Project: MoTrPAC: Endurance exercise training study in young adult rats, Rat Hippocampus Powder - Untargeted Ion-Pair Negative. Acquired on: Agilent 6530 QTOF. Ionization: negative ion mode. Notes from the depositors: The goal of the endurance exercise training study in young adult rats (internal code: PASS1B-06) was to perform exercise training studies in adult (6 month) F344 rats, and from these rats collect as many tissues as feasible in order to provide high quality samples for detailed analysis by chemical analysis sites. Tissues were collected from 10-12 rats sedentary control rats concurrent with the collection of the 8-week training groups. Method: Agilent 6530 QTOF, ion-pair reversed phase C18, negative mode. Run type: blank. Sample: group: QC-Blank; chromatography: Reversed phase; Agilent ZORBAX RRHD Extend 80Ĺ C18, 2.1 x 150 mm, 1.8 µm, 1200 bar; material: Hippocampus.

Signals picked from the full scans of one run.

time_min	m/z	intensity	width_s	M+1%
15.44	668.314	1.5e3	6	-
15.44	923.246	1.2e3	7	-
15.44	753.290	1.0e3	12	-
15.44	570.327	9.3e2	10	-
15.44	1008.225	8.6e2	7	-
15.44	1093.199	8.2e2	4	-
15.44	119.036	7.8e2	6	-
15.44	607.891	7.5e2	19	-
15.46	585.355	9.2e2	4	-
15.46	126.988	8.1e2	7	-
15.46	148.969	8.0e2	8	-
15.46	391.300	7.5e2	12	-
15.47	568.359	7.9e2	6	-
15.49	467.286	1.3e3	18	-
15.49	439.274	1.1e3	5	-
15.49	502.201	9.8e2	9	-
15.51	420.196	1.5e3	11	39
15.51	417.225	1.3e3	6	-
15.51	599.320	1.1e3	5	-
15.51	475.981	1.1e3	15	-
15.51	555.009	8.9e2	8	-
15.52	483.299	1.2e3	8	-
15.52	423.173	9.8e2	8	-
15.52	444.307	9.6e2	6	-
15.52	313.946	8.5e2	31	-
15.54	526.459	1.8e3	9	-
15.54	420.199	1.3e3	8	-
15.54	405.224	1.2e3	16	-
15.54	571.347	1.2e3	5	-
15.54	339.298	9.3e2	7	-
15.54	527.327	8.8e2	6	-
15.54	313.172	7.6e2	18	-
15.56	983.146	1.7e3	6	-
15.56	813.193	1.7e3	5	-
15.56	555.287	1.5e3	6	-
15.56	424.390	1.2e3	6	-
15.56	529.433	1.1e3	11	-
15.56	898.167	1.1e3	4	-
15.56	1168.701	1.0e3	49	-
15.56	561.358	9.4e2	38	-
15.56	429.013	9.1e2	52	-
15.57	464.287	1.4e3	18	-
15.57	491.324	1.3e3	97	-
15.57	470.213	1.2e3	5	-
15.57	468.282	1.1e3	10	-
15.57	341.318	9.9e2	13	-
15.57	806.610	9.1e2	15	-
15.57	552.216	8.6e2	4	-
15.57	640.262	8.3e2	4	-
15.57	281.251	7.9e2	8	-
15.61	637.061	9.5e2	47	-
15.61	568.356	8.5e2	18	-
15.61	524.298	8.4e2	6	-
15.61	692.869	7.6e2	19	-
15.61	597.000	7.6e2	11	-
15.62	520.313	1.6e3	7	42
15.62	457.316	1.1e3	9	-
15.62	470.033	9.1e2	25	-
15.62	738.833	7.9e2	35	-
15.62	461.312	7.9e2	10	-
15.62	542.301	7.7e2	5	-
15.62	790.586	7.6e2	9	-
15.64	669.624	1.1e3	14	-
15.64	896.978	9.8e2	11	-
15.64	1173.949	9.7e2	11	-
15.64	571.337	9.2e2	8	-
15.64	783.086	9.2e2	70	-
15.64	1160.944	8.4e2	17	-
15.66	446.213	1.7e3	6	-
15.66	323.220	1.1e3	14	-
15.66	804.964	8.1e2	25	-
15.66	368.240	7.5e2	14	-
15.67	443.239	1.3e3	7	-
15.67	484.278	1.2e3	36	-
15.67	496.305	1.1e3	10	-
15.67	572.315	1.0e3	11	-
15.67	281.246	9.9e2	8	-
15.67	653.858	9.7e2	69	-
15.67	365.233	8.0e2	6	-
15.67	749.065	7.6e2	26	-
15.69	590.394	1.1e3	11	-
15.69	558.297	1.1e3	20	-
15.69	723.963	9.0e2	28	-
15.69	528.218	8.9e2	5	-
15.71	723.342	8.6e2	4	-
15.74	997.744	1.1e3	8	-
15.74	729.593	1.0e3	53	-
15.74	473.007	9.2e2	46	-
15.74	339.301	7.8e2	24	-
15.77	954.044	9.0e2	34	50
15.77	789.612	7.9e2	15	-
15.79	585.353	1.4e3	11	50
15.79	760.590	8.9e2	16	-
15.79	806.619	8.6e2	29	-
15.79	637.064	7.4e2	17	-
15.81	1174.960	8.3e2	82	-
15.82	280.159	1.2e3	37	-
15.82	812.001	9.5e2	94	-
15.84	834.045	9.6e2	19	-
15.84	223.020	9.5e2	50	-
15.84	847.954	9.0e2	23	-
15.84	1032.066	8.0e2	26	-
15.86	826.022	1.4e3	5	-
15.86	526.456	1.1e3	7	-
15.86	298.156	9.6e2	37	-
15.86	1123.999	8.7e2	12	-
15.87	827.783	1.0e3	33	-
15.87	919.023	8.0e2	37	-
15.89	395.949	1.6e3	6	-
15.89	328.198	1.5e3	9	-
15.89	349.986	1.2e3	21	-
15.89	267.233	9.7e2	14	-
15.89	869.065	8.8e2	36	-
15.89	433.331	8.2e2	5	-
15.89	413.335	7.6e2	7	-
15.91	347.010	1.3e3	18	-
15.91	1082.719	1.2e3	69	-
15.91	1080.950	1.1e3	61	-
15.91	618.298	9.2e2	15	-
15.91	729.912	8.8e2	16	-
15.91	313.170	8.1e2	6	-
15.91	250.144	8.0e2	5	-
15.91	310.971	7.9e2	10	-
15.92	1005.006	9.5e2	17	-
15.94	496.304	1.4e3	4	-
15.97	562.360	1.8e3	9	41
15.97	441.249	1.8e3	5	-
15.97	397.150	9.3e2	13	-
15.97	480.311	8.0e2	6	-
15.99	695.844	7.9e2	44	-
16.00	499.363	1.2e3	9	-
16.00	869.275	1.0e3	39	-
16.00	664.380	1.0e3	6	56
16.00	496.313	9.6e2	12	-
16.00	828.789	8.6e2	25	-
16.02	925.260	1.9e3	7	25
16.02	1124.209	1.8e3	23	-
16.02	1010.240	1.5e3	8	-
16.02	307.998	1.4e3	43	-
16.02	1095.219	1.4e3	8	-
16.02	1180.195	9.3e2	10	-
16.02	514.994	8.5e2	19	-
16.02	299.159	8.5e2	11	-
16.02	407.187	8.4e2	23	-
16.04	63.993	1.5e3	8	-
16.04	132.924	1.3e3	14	-
16.04	869.567	7.5e2	55	-
16.05	583.245	2.1e3	8	46
16.05	700.436	1.9e3	6	-
16.05	437.144	1.4e3	8	-
16.05	755.305	1.3e3	7	-
16.05	778.595	1.1e3	5	78
16.05	677.148	7.7e2	6	-
16.05	667.355	7.6e2	11	-
16.07	592.169	1.5e3	8	-
16.07	510.167	1.5e3	7	43
16.07	923.863	1.5e3	7	55
16.07	671.197	1.2e3	7	-
16.07	595.143	1.1e3	6	-
16.07	697.464	1.1e3	5	-
16.07	910.994	1.1e3	22	-
16.07	665.249	8.7e2	8	-
16.07	812.682	8.3e2	4	-
16.07	703.412	7.7e2	6	-
16.07	788.390	7.5e2	5	-
16.09	528.474	1.5e3	6	-
16.09	561.363	7.9e2	14	-
16.09	674.172	7.7e2	13	-
16.10	998.746	1.0e3	23	-
16.10	1160.942	9.7e2	26	-
16.10	668.223	9.6e2	8	-
16.10	807.621	9.3e2	12	-
16.12	1039.231	1.9e3	73	-
16.12	568.315	9.3e2	29	-
16.12	741.037	7.8e2	16	-
16.14	393.171	1.3e3	6	-
16.14	629.812	1.2e3	17	-
16.14	715.037	7.7e2	24	-
16.14	692.870	7.6e2	43	-
16.15	388.032	1.1e3	9	-
16.15	714.790	9.1e2	57	-
16.15	339.300	7.7e2	16	-
16.17	669.458	1.8e3	7	53
16.17	732.459	1.8e3	6	-
16.17	352.245	1.1e3	88	-
16.17	391.002	8.0e2	7	-
16.17	62.989	7.4e2	10	-
16.19	954.255	1.7e3	25	-
16.20	530.232	1.4e3	8	-
16.20	585.486	9.6e2	8	-
16.22	1039.020	9.7e2	107	-
16.22	804.964	8.6e2	44	-
16.22	536.181	8.2e2	8	-
16.22	612.233	7.6e2	5	-
16.22	552.082	7.4e2	9	-
16.24	451.204	1.2e3	6	-
16.24	527.257	9.3e2	9	-
16.24	844.979	7.6e2	39	-
16.25	494.326	1.3e3	7	-
16.25	559.476	1.0e3	8	-
